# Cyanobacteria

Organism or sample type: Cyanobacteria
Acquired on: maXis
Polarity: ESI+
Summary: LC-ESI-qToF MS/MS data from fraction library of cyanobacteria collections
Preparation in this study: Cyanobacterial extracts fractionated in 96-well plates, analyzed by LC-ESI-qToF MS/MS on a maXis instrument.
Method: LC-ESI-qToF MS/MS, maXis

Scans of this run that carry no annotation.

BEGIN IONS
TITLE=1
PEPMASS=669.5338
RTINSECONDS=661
115.111 14
158.965 26
161.102 14
179.202 13
226.883 13
226.951 100
283.249 16
284.268 15
294.939 26
332.925 16
362.921 40
430.910 32
434.893 13
436.892 15
464.896 16
468.794 14
499.906 14
500.925 18
531.528 15
543.102 12
545.837 16
566.886 13
634.870 19
643.673 15
665.741 13
667.046 13
667.282 14
667.398 13
END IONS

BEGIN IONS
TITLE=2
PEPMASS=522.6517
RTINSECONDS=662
184.889 76
226.944 41
268.320 27
270.316 49
271.316 45
292.130 27
320.864 100
321.792 32
321.857 28
323.852 29
335.370 27
338.749 27
339.174 28
384.209 28
385.183 43
388.850 74
422.782 34
424.933 31
430.917 29
438.267 33
453.154 27
456.836 50
478.916 37
492.600 29
518.853 34
519.841 38
520.584 83
520.961 36
END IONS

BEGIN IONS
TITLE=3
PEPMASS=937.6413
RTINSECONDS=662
158.965 52
226.949 100
308.887 20
315.063 20
322.867 21
362.923 36
422.864 20
430.295 26
430.914 34
503.242 95
504.244 51
505.245 27
527.201 36
542.227 39
545.253 40
547.256 20
553.222 27
558.270 25
592.846 22
605.275 21
624.745 20
679.273 20
906.532 29
906.848 23
907.339 21
933.557 51
934.572 73
935.570 32
END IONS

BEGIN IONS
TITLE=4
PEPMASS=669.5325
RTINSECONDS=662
106.954 12
158.963 35
214.171 11
226.950 100
227.956 12
279.141 12
294.950 12
305.807 20
312.293 11
337.151 11
346.785 11
362.930 29
363.928 18
389.301 12
402.386 12
406.464 11
430.908 25
494.576 12
498.898 11
514.711 17
564.068 17
566.822 13
566.882 14
605.504 11
659.476 11
666.758 12
666.982 23
667.139 14
END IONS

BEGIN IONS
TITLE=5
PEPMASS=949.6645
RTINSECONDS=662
226.950 37
263.129 9
308.901 8
336.925 10
404.923 9
438.497 16
439.496 12
502.249 9
503.244 100
503.302 12
504.238 17
505.249 9
506.260 9
572.249 11
592.279 9
621.271 10
647.290 12
651.462 8
683.288 8
707.304 42
708.308 20
709.320 10
710.319 8
713.299 9
812.835 9
868.571 8
917.533 9
947.593 17
END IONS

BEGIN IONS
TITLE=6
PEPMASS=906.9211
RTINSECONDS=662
155.878 7
158.964 22
200.815 8
216.923 9
226.951 100
254.908 7
294.929 8
310.372 11
362.926 37
363.935 8
429.288 8
430.840 9
465.219 8
498.904 21
542.875 7
564.801 9
566.895 18
634.873 28
702.848 10
703.848 8
712.676 8
749.789 9
770.855 19
783.275 7
836.008 8
838.848 10
839.833 7
858.250 10
END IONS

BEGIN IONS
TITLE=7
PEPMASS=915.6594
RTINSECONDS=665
226.950 83
268.086 36
291.030 37
313.272 37
336.943 44
348.883 39
362.929 49
388.855 47
430.907 80
486.196 40
511.377 35
534.250 36
536.255 34
545.252 76
546.273 36
549.243 39
574.245 35
605.270 100
607.247 39
823.522 60
823.818 39
824.511 56
825.538 37
846.864 35
851.514 54
883.538 65
885.547 72
911.589 53
END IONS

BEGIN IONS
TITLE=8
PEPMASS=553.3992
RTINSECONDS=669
210.122 3
256.257 3
257.271 2
265.969 2
269.325 3
405.804 2
408.957 2
420.776 3
441.154 3
441.208 4
442.217 5
460.237 2
463.016 2
480.338 2
492.555 2
497.278 100
497.362 4
498.283 36
498.366 2
499.284 6
508.544 14
509.549 4
515.282 2
516.287 2
550.626 7
551.323 3
551.631 4
551.694 2
END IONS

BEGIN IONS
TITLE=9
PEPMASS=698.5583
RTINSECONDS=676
157.803 10
158.964 30
161.087 10
184.886 11
188.976 8
226.952 100
227.961 11
294.936 9
295.935 9
311.295 9
327.138 9
332.222 13
362.918 11
363.200 9
430.914 38
431.920 9
432.805 9
439.004 10
498.897 17
566.891 20
567.888 15
634.900 14
658.436 11
660.081 13
695.689 11
695.952 10
696.015 10
696.724 9
END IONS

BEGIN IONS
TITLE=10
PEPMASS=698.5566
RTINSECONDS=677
135.005 6
158.966 11
169.053 6
200.959 6
226.951 100
227.961 6
294.933 6
307.030 8
329.243 6
338.841 7
354.930 7
362.932 19
388.854 7
428.942 7
429.944 7
430.908 26
431.927 6
449.338 7
566.883 18
612.421 8
634.427 6
635.521 7
637.459 7
669.459 11
694.954 6
695.573 9
696.371 6
696.502 7
END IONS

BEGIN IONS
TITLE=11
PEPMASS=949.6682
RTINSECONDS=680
226.920 17
226.951 48
242.934 18
362.932 24
388.855 15
439.500 16
503.244 94
504.248 63
504.331 17
517.253 39
555.256 16
566.874 16
573.272 16
577.291 23
619.287 44
619.367 16
620.292 17
621.274 20
647.293 22
659.281 26
677.278 21
707.307 64
708.318 32
748.886 15
812.841 20
862.525 17
920.626 15
947.598 100
END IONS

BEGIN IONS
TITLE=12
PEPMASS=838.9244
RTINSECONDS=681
90.986 6
153.101 7
158.964 11
226.950 100
227.952 6
257.188 7
270.974 6
294.936 24
295.938 7
305.184 6
358.983 6
362.924 23
430.911 55
441.262 6
498.894 24
499.910 10
566.890 60
567.904 7
567.975 6
568.899 7
616.116 6
634.876 36
673.559 6
702.862 43
703.874 12
770.851 21
772.854 6
835.497 7
END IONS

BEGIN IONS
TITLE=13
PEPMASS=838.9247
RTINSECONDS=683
99.042 6
158.963 29
159.965 7
195.036 6
226.950 100
227.958 6
294.937 14
295.942 8
296.932 7
298.931 7
327.890 7
362.924 30
371.161 7
430.918 28
431.911 6
438.520 6
498.898 17
550.119 7
566.891 24
567.131 7
568.999 8
634.877 14
650.544 7
699.499 6
702.865 23
770.739 7
770.860 10
836.642 6
END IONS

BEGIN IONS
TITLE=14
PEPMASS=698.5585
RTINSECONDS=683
158.962 63
226.952 100
227.957 32
263.123 19
293.032 18
305.233 18
357.153 20
362.831 19
362.926 64
385.217 20
418.261 22
422.880 22
430.913 95
464.884 21
479.117 21
482.485 18
523.243 19
563.913 19
566.890 92
587.369 19
631.519 18
633.420 21
634.873 45
688.485 19
691.564 19
694.749 19
696.517 18
696.592 22
END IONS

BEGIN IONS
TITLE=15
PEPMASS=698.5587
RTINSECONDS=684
158.966 19
216.927 8
224.844 11
226.950 100
227.958 9
294.935 11
311.307 8
352.804 9
362.924 31
363.921 8
364.935 8
430.919 37
431.928 8
489.391 7
498.893 15
566.889 46
608.317 10
618.267 12
619.505 7
632.355 9
634.876 13
664.429 11
664.926 8
669.455 9
669.963 8
696.512 19
696.871 9
697.028 7
END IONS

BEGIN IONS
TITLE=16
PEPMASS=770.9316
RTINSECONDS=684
158.964 34
159.963 5
200.950 5
226.950 100
236.149 6
329.247 7
362.927 33
404.924 6
417.011 6
430.910 34
434.965 6
489.365 5
494.569 6
498.902 55
499.904 6
502.875 5
524.419 6
535.377 5
566.888 18
567.907 8
634.890 10
636.907 8
655.279 5
702.863 9
733.294 6
767.553 6
768.636 6
769.100 6
END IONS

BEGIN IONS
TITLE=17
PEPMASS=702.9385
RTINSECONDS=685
140.020 10
158.963 50
208.775 11
216.930 10
226.951 100
227.951 16
263.149 9
268.976 11
269.959 12
301.221 10
353.077 10
362.927 37
430.914 98
431.910 11
498.900 41
566.887 27
634.433 11
634.865 11
665.455 10
669.435 10
672.435 10
698.117 11
698.481 19
698.989 46
699.489 62
699.905 9
700.004 22
700.489 19
END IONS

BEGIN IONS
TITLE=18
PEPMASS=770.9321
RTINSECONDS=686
105.858 7
158.966 21
226.951 100
227.952 9
228.959 7
290.095 6
294.152 5
294.941 5
301.183 5
362.926 37
407.257 6
430.867 5
430.913 38
431.850 5
432.937 7
472.897 6
498.903 31
499.905 11
522.571 5
566.888 29
567.880 8
578.449 5
598.410 6
634.877 10
635.874 8
702.872 8
745.199 6
768.533 5
END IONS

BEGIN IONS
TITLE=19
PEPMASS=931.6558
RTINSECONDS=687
226.951 7
362.929 5
465.229 8
480.250 15
503.243 100
504.250 32
505.250 4
542.235 4
561.257 3
579.260 12
593.269 3
605.275 3
621.273 5
622.274 5
813.536 8
814.533 4
857.524 25
858.524 22
859.535 14
871.535 6
872.543 10
873.553 8
874.559 6
899.538 21
900.533 7
901.539 4
906.529 4
915.560 3
END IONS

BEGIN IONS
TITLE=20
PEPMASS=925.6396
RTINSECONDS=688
158.965 21
226.950 51
243.938 21
294.940 24
322.751 17
362.923 27
419.948 17
465.238 20
479.235 18
480.248 23
539.209 28
540.213 26
541.208 23
566.891 18
615.227 30
616.225 19
646.243 32
647.245 83
648.252 41
770.848 16
813.535 32
857.524 100
872.545 36
885.549 16
899.532 82
922.009 19
924.022 27
925.633 20
END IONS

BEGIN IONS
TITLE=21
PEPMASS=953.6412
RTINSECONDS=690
226.947 69
362.928 25
449.085 24
482.577 23
494.555 29
501.911 23
503.241 63
504.244 53
522.606 24
524.831 25
538.225 29
619.298 23
621.278 29
622.269 24
651.910 25
707.316 25
708.309 44
714.290 23
715.302 34
747.932 28
907.550 29
921.522 29
922.501 41
937.532 24
947.770 24
949.574 63
950.569 100
951.578 36
END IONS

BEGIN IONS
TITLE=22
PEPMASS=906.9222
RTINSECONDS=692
158.963 19
190.162 12
226.952 100
227.958 11
228.954 10
294.936 16
336.936 10
362.929 22
363.933 9
371.168 13
429.327 10
430.918 14
497.113 10
498.903 24
499.890 11
533.235 10
566.893 12
582.087 10
634.876 27
702.864 44
703.880 9
770.854 18
771.839 11
825.155 11
838.835 10
871.585 13
903.577 10
903.695 10
END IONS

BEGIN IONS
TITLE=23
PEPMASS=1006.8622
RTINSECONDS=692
191.231 12
199.082 9
226.952 100
294.951 9
329.103 12
362.924 33
398.803 11
430.916 16
437.880 9
440.144 9
472.814 10
522.625 11
590.549 9
594.298 9
634.835 10
634.884 13
702.858 27
770.862 20
770.945 9
838.847 16
873.331 10
901.489 11
906.841 16
918.713 11
937.553 25
938.539 20
986.800 10
1004.694 10
END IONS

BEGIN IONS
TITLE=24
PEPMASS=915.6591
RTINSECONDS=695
90.978 46
158.966 53
226.953 100
242.922 48
287.133 46
362.924 48
417.202 52
448.224 50
454.884 53
476.249 48
503.250 70
545.251 77
548.239 53
578.292 60
581.263 45
591.253 50
606.277 74
621.262 46
678.307 52
773.562 48
823.504 53
824.502 51
825.531 50
851.508 64
852.501 62
883.526 67
884.548 63
913.692 53
END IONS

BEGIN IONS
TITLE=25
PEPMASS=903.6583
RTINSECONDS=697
158.964 17
183.172 9
226.950 100
292.205 6
294.934 16
362.923 8
419.336 6
420.914 8
430.913 25
437.179 6
492.570 7
498.897 11
533.211 10
541.369 7
565.233 9
566.891 12
568.926 6
634.886 13
702.860 32
703.538 6
722.844 6
770.849 10
838.828 9
839.840 6
872.606 6
901.547 9
901.648 9
902.141 7
END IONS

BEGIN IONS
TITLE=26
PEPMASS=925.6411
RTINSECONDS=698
226.950 27
294.937 12
362.927 15
430.914 16
465.217 17
480.247 34
503.241 22
539.202 84
540.207 60
573.690 13
579.260 15
583.182 15
615.220 85
616.219 20
617.233 12
647.248 39
648.252 35
719.885 14
770.836 12
796.390 16
813.529 51
857.516 100
871.552 14
872.557 39
899.534 45
906.860 13
922.011 21
923.011 20
END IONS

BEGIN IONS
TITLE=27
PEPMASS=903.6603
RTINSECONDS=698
158.965 23
226.951 100
293.987 10
357.216 11
358.983 9
362.925 30
364.930 14
430.914 26
431.917 10
442.831 11
489.311 10
498.896 18
531.157 9
538.216 9
566.879 22
568.895 10
575.273 12
593.238 21
594.236 18
634.872 45
635.888 15
702.862 15
727.103 10
770.850 26
838.836 11
854.860 13
901.651 10
903.651 10
END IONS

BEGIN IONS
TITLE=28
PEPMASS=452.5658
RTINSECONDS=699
89.877 68
158.962 65
186.095 81
223.022 75
226.947 54
228.268 79
261.023 57
276.800 59
294.943 78
319.911 57
328.316 75
371.157 63
385.155 100
386.195 65
409.202 56
413.276 53
419.235 71
444.379 66
450.356 54
450.521 53
END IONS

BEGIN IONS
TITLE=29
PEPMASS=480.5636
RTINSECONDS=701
130.127 58
144.138 30
148.003 30
158.960 30
207.884 34
226.951 46
228.231 75
244.257 34
256.265 100
256.965 30
257.263 29
272.289 38
284.301 63
303.085 34
342.964 33
347.876 30
410.911 34
411.149 38
413.290 38
414.870 37
415.093 37
421.707 30
445.768 35
448.264 34
450.833 34
466.986 35
469.763 37
472.230 43
END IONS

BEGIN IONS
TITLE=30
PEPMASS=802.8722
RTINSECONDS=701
130.048 9
135.005 10
141.065 9
158.965 26
200.948 8
226.949 100
236.054 11
242.919 8
250.108 9
268.973 9
294.942 16
326.882 10
362.925 20
363.936 10
401.948 8
419.887 8
430.914 20
489.810 10
498.898 51
534.047 11
546.285 9
566.874 11
566.916 14
613.393 9
629.586 13
760.553 8
799.574 8
801.032 8
END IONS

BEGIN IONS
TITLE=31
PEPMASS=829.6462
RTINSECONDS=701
146.120 34
149.133 24
158.965 48
159.968 24
188.905 28
205.170 25
216.917 34
218.919 29
226.953 100
235.141 26
242.923 25
250.874 24
284.917 26
294.948 25
298.919 25
351.227 24
354.915 24
488.885 38
498.903 41
517.261 42
535.266 35
567.919 27
624.849 49
634.885 32
692.947 25
711.913 28
826.683 28
827.070 29
END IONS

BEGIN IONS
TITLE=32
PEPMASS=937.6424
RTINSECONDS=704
226.950 56
294.943 11
362.925 11
363.925 14
430.910 19
498.905 15
503.247 56
504.244 30
516.223 13
545.261 13
548.239 11
566.894 16
605.269 10
621.264 12
622.273 12
645.260 11
659.259 14
663.228 10
702.871 23
815.546 12
846.558 11
859.514 34
860.523 19
907.547 15
932.547 14
933.568 100
934.578 47
935.574 43
END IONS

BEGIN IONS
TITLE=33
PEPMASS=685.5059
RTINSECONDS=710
115.111 28
156.978 28
158.962 54
214.146 38
226.952 100
233.170 27
286.258 31
339.075 28
348.279 29
362.924 33
379.921 29
393.387 32
430.910 35
447.891 31
463.360 28
485.422 28
528.197 42
570.856 38
575.263 29
581.000 29
615.571 28
619.017 29
621.545 28
624.978 27
667.446 32
681.475 29
683.435 28
683.523 49
END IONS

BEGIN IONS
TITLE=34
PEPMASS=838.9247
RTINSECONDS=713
158.963 11
162.112 6
173.079 9
175.084 5
176.140 5
177.141 5
178.105 6
226.952 100
296.960 6
327.199 6
353.013 5
362.928 18
430.913 39
431.914 5
498.902 22
499.912 5
511.345 6
566.888 62
568.894 5
634.874 28
635.875 5
685.451 9
702.863 50
703.872 11
704.877 7
767.594 5
770.849 20
836.536 7
END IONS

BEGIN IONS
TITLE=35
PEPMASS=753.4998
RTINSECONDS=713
146.113 5
158.983 7
205.082 7
226.953 29
241.983 6
321.233 7
352.887 5
362.930 6
367.273 6
463.397 6
498.893 5
518.425 6
579.358 5
583.871 8
637.696 6
685.434 100
686.439 24
687.439 18
688.449 9
694.163 6
709.385 23
710.379 13
711.387 10
711.504 5
712.384 10
717.505 6
750.512 6
751.517 6
END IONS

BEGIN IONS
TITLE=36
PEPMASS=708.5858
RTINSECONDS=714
226.949 8
347.917 3
363.175 8
383.145 9
439.203 28
440.208 12
469.906 3
495.069 5
495.266 100
496.265 33
497.274 6
551.326 58
552.336 14
553.334 3
607.394 16
608.395 10
637.426 3
639.390 3
643.488 3
663.316 4
663.454 60
664.457 34
665.458 13
666.459 6
668.992 3
702.371 3
705.470 5
706.476 3
END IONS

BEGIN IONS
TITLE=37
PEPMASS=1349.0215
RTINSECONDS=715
174.933 6
226.954 9
242.922 6
294.933 6
316.928 6
362.929 9
567.895 7
611.319 6
618.143 5
634.869 6
635.893 5
636.872 6
646.758 5
647.867 6
685.436 100
686.440 52
687.441 7
688.435 7
688.477 5
689.457 8
701.581 5
703.423 6
726.442 5
1019.771 5
1191.667 6
1204.838 5
1278.730 5
1328.036 5
END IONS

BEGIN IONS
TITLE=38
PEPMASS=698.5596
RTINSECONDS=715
158.965 18
226.951 100
236.143 11
270.980 9
284.914 11
289.182 9
294.936 9
301.169 8
309.234 9
311.301 12
329.124 8
354.891 9
362.926 23
363.928 8
379.168 9
430.914 59
431.907 8
526.444 8
553.326 9
556.856 12
566.887 25
634.872 9
665.460 8
667.418 10
669.459 11
685.439 9
695.600 8
695.742 8
END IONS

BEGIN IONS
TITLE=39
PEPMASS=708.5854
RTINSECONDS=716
131.842 3
158.965 4
226.949 10
371.160 4
383.141 7
384.146 4
432.918 3
439.200 23
440.203 7
441.201 3
495.265 100
496.267 42
497.275 7
498.275 3
540.957 3
551.328 47
552.334 22
553.335 3
607.390 21
608.388 13
609.403 4
654.137 3
663.451 64
664.452 29
664.864 3
665.455 6
704.635 3
706.481 3
END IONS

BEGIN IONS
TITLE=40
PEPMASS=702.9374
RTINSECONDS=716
146.115 5
158.964 25
226.950 100
294.940 14
362.923 25
430.914 61
431.942 8
432.912 8
439.205 7
479.901 6
495.266 14
498.897 26
499.908 5
507.145 6
551.334 8
566.885 24
634.874 9
663.454 23
664.448 6
667.170 7
669.463 6
669.974 6
670.471 7
698.982 8
699.478 7
699.989 6
700.362 5
701.408 30
END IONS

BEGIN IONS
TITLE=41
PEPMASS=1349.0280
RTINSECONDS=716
158.965 10
226.946 7
294.936 4
312.008 4
352.908 4
360.103 5
362.932 7
430.916 14
446.882 5
621.422 5
631.818 4
676.071 6
685.432 100
686.194 5
686.438 31
687.440 11
687.565 4
689.607 5
702.914 5
768.778 5
811.462 4
897.464 4
922.121 4
955.560 4
1062.260 4
1178.766 4
1179.768 4
1320.574 5
END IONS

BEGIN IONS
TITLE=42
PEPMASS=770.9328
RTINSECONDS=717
77.035 7
90.974 8
108.079 14
109.085 11
153.177 8
158.962 28
226.950 100
227.951 12
232.924 8
362.921 37
400.210 7
406.216 8
416.066 7
418.480 7
430.914 44
441.254 8
447.930 9
468.301 9
498.900 51
552.333 9
566.889 46
567.887 8
634.879 38
636.017 7
637.423 7
702.877 13
703.865 8
768.519 8
END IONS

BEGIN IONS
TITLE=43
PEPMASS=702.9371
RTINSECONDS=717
100.075 7
158.965 42
163.007 6
184.964 7
226.949 100
227.951 12
301.210 8
362.927 39
366.015 7
401.022 6
430.913 82
431.921 10
432.929 9
433.927 7
439.200 12
494.453 7
495.268 30
498.905 24
499.519 6
551.321 10
566.886 21
663.459 19
664.941 10
685.426 9
698.620 7
698.979 7
699.490 13
701.406 40
END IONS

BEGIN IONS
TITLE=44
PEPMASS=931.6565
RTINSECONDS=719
158.962 25
216.765 23
226.951 34
264.127 23
362.919 33
430.915 29
465.247 28
480.257 41
496.245 27
503.250 100
504.248 25
566.887 30
581.229 31
622.266 25
636.324 26
651.280 32
656.269 40
686.469 39
813.526 40
814.551 38
857.521 60
858.517 58
859.525 65
871.536 48
872.541 51
873.551 31
885.558 24
900.530 30
END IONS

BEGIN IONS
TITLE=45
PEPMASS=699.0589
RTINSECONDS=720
158.962 6
161.990 5
177.106 5
226.950 100
227.954 6
233.052 5
243.943 5
294.934 5
311.302 6
362.921 16
405.138 5
420.884 5
430.912 62
431.913 5
453.884 5
498.906 7
557.142 4
566.890 24
566.954 5
568.895 6
621.417 5
629.585 5
634.868 5
669.464 12
670.475 4
695.379 4
695.426 6
697.080 5
END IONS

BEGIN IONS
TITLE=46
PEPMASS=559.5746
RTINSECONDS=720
158.968 94
201.911 77
208.105 57
216.926 42
262.150 55
292.216 72
294.949 46
311.292 57
333.035 55
347.320 65
354.889 48
362.927 100
379.920 55
395.321 54
422.959 75
425.117 48
438.275 72
447.262 71
460.408 71
498.503 62
516.013 55
516.509 58
516.945 58
517.416 68
517.515 95
544.538 62
557.354 66
557.420 63
END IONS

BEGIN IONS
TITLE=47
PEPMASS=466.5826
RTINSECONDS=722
184.889 85
203.069 71
209.192 67
226.949 92
236.211 88
240.268 69
242.281 81
244.756 71
264.967 69
266.960 67
266.989 94
275.329 92
296.950 69
298.911 94
362.933 79
366.016 67
379.327 67
396.973 100
461.737 77
463.355 58
464.511 75
END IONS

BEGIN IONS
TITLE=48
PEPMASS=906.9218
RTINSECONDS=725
158.968 15
159.954 8
226.952 100
227.954 10
228.948 9
236.137 6
242.144 7
294.938 6
307.086 6
354.881 6
362.926 20
364.923 6
397.297 7
430.907 9
488.823 8
494.559 8
498.905 39
500.893 9
533.389 7
548.976 7
556.884 8
566.888 13
582.849 6
634.874 11
702.860 37
770.848 14
775.486 6
903.578 10
END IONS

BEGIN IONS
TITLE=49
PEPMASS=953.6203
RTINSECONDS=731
226.950 100
354.917 12
362.931 43
486.505 12
498.300 12
503.247 24
504.249 35
516.250 14
530.232 15
552.197 21
561.247 15
563.047 12
598.238 15
613.253 13
620.257 31
621.269 31
622.293 17
625.223 14
643.232 14
645.237 15
685.245 16
808.323 13
864.757 13
882.928 12
906.830 12
949.573 53
950.577 66
951.566 26
END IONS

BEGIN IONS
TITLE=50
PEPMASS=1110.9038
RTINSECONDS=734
216.932 11
226.948 56
294.941 11
362.924 68
423.687 9
430.912 100
431.924 9
448.912 9
495.015 10
498.897 16
559.239 10
566.881 25
694.833 10
702.864 13
702.988 10
760.815 20
770.834 11
821.333 11
838.848 26
906.825 36
907.310 9
933.293 13
941.317 11
974.820 48
1042.811 24
1077.571 11
1086.520 10
1088.626 11
END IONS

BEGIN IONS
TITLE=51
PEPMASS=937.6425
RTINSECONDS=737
158.965 23
226.952 100
277.028 16
294.938 26
362.926 28
373.128 16
395.289 15
430.914 46
498.903 23
503.243 55
504.253 28
505.245 19
551.205 26
552.220 19
563.257 17
566.891 33
619.396 14
627.225 22
634.883 44
654.133 17
659.247 46
702.862 20
770.855 25
902.542 14
933.571 66
934.577 58
935.576 24
935.791 15
END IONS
